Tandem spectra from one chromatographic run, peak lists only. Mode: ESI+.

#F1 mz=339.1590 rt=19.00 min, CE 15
117.071[999] 146.098[211] 163.148[310] 173.063[253] 181.060[619] 240.234[366] 264.081[324] 310.003[295] 311.950[295] 320.282[380]

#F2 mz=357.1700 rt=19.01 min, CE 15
144.928[462] 179.032[901] 179.036[999] 195.027[499] 195.033[430] 220.065[512] 266.741[599] 277.197[437] 330.329[512] 332.026[524]

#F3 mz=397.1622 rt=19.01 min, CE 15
119.085[153] 179.035[632] 180.035[153] 195.029[200] 197.047[101] 219.066[174] 255.069[114] 271.988[202] 343.888[231] 397.163[999]

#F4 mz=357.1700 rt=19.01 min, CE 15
135.062[342] 151.931[695] 162.071[446] 165.901[457] 178.962[260] 179.031[568] 179.037[999] 182.012[249] 195.031[872] 268.298[415]

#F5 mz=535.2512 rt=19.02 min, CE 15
179.001[999] 179.998[223] 253.017[860] 254.012[196] 255.033[988] 256.036[182] 257.031[309] 378.102[153] 413.137[173] 493.184[200]

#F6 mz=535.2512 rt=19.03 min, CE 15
178.999[441] 180.001[175] 194.997[243] 253.017[999] 254.017[189] 255.015[129] 255.034[494] 256.031[115] 297.082[117] 457.115[119]

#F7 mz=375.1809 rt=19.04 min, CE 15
118.998[431] 119.086[246] 121.014[238] 179.034[999] 180.036[288] 181.030[146] 195.029[689] 197.045[268] 213.039[160] 237.075[288]

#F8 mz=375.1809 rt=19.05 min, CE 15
75.027[149] 118.998[505] 121.015[133] 179.035[999] 180.035[326] 195.029[674] 197.046[231] 219.064[130] 237.077[174] 255.065[163]

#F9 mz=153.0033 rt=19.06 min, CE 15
75.026[283] 79.012[283] 87.895[342] 114.912[298] 127.054[283] 131.048[626] 142.864[507] 143.936[373] 148.020[999] 150.839[343]

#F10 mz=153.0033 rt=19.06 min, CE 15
63.829[763] 97.433[932] 118.997[999] 131.044[466] 136.769[699]

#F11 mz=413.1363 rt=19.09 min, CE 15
89.975[458] 163.903[681] 166.902[599] 220.070[411] 251.896[400] 317.153[999] 330.997[435] 334.091[447] 369.086[435] 400.053[470]

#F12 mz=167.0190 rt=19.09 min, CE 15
57.892[227] 69.064[503] 93.036[154] 118.997[244] 126.921[251] 134.993[559] 135.994[154] 153.007[999]

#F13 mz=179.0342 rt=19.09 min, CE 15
77.022[452] 118.988[428] 118.997[418] 119.001[586] 119.998[373] 136.020[428] 137.008[951] 154.030[999] 164.038[404]

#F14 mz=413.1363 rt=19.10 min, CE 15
116.847[292] 178.155[430] 179.036[645] 242.159[323] 254.878[446] 256.938[369] 330.018[215] 355.178[999] 372.067[553] 407.400[353]

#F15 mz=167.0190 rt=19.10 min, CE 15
77.031[104] 91.023[249] 104.984[235] 118.997[201] 119.998[187] 134.993[999] 136.989[118] 153.001[546] 156.985[173]

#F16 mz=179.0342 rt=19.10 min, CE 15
98.976[588] 113.039[771] 137.968[599] 145.044[999]

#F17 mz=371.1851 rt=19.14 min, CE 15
118.998[444] 121.014[130] 137.009[110] 179.034[999] 195.029[579] 197.044[108] 219.066[113] 221.082[125] 237.076[191] 255.066[87]

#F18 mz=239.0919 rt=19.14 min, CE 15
91.052[553] 163.004[630] 178.966[692] 179.033[661] 179.967[538] 180.960[430] 181.031[384] 187.971[400] 192.984[999] 197.024[461]

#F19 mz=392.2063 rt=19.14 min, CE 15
118.998[317] 119.086[147] 121.013[210] 137.009[195] 179.034[999] 180.036[191] 195.029[647] 197.045[255] 237.076[368] 239.091[147]

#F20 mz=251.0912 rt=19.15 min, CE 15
91.053[333] 104.983[287] 105.014[376] 134.992[207] 179.032[505] 181.031[379] 193.182[321] 194.963[458] 195.030[999] 213.074[264]

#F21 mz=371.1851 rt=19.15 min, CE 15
118.998[376] 121.015[240] 137.009[186] 179.034[999] 195.029[745] 197.045[217] 219.066[180] 237.076[223] 255.062[101] 339.160[111]

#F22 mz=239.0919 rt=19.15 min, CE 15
105.070[312] 124.112[350] 134.991[349] 135.062[403] 137.009[596] 179.032[719] 182.013[298] 195.976[368] 198.033[999] 210.993[368]

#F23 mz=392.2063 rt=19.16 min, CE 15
118.998[366] 121.013[201] 137.009[193] 179.034[999] 180.037[187] 195.029[727] 197.045[343] 221.081[191] 237.077[309] 239.092[188]

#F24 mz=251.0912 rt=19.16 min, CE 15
104.981[136] 118.998[159] 134.997[510] 152.019[397] 164.947[227] 193.048[136] 194.958[999] 195.030[352] 196.037[244] 210.061[148]

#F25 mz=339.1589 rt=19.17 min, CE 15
119.868[680] 158.992[622] 179.035[478] 183.029[507] 243.018[492] 254.028[724] 259.866[999] 302.048[420] 323.910[449] 336.054[565]

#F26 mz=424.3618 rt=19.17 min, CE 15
87.045[460] 89.057[599] 121.100[519] 182.968[599] 256.941[500] 274.158[639] 367.772[999] 380.667[500] 407.334[460] 408.333[480]

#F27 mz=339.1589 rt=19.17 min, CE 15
65.934[260] 153.043[428] 183.117[624] 195.026[999] 238.969[446] 284.282[303]

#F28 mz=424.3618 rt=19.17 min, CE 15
89.059[493] 282.771[999] 330.313[346] 345.747[442]

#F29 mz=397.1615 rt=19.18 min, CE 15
118.998[330] 137.007[178] 159.956[401] 179.031[189] 179.036[623] 195.028[340] 196.069[102] 197.046[232] 283.264[102] 397.161[999]

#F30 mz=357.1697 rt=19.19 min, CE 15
91.057[269] 118.994[389] 179.034[999] 179.186[220] 180.038[202] 181.034[234] 197.048[245] 219.068[575] 268.298[205] 327.957[312]

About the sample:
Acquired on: Waters SYNAPT G2-S
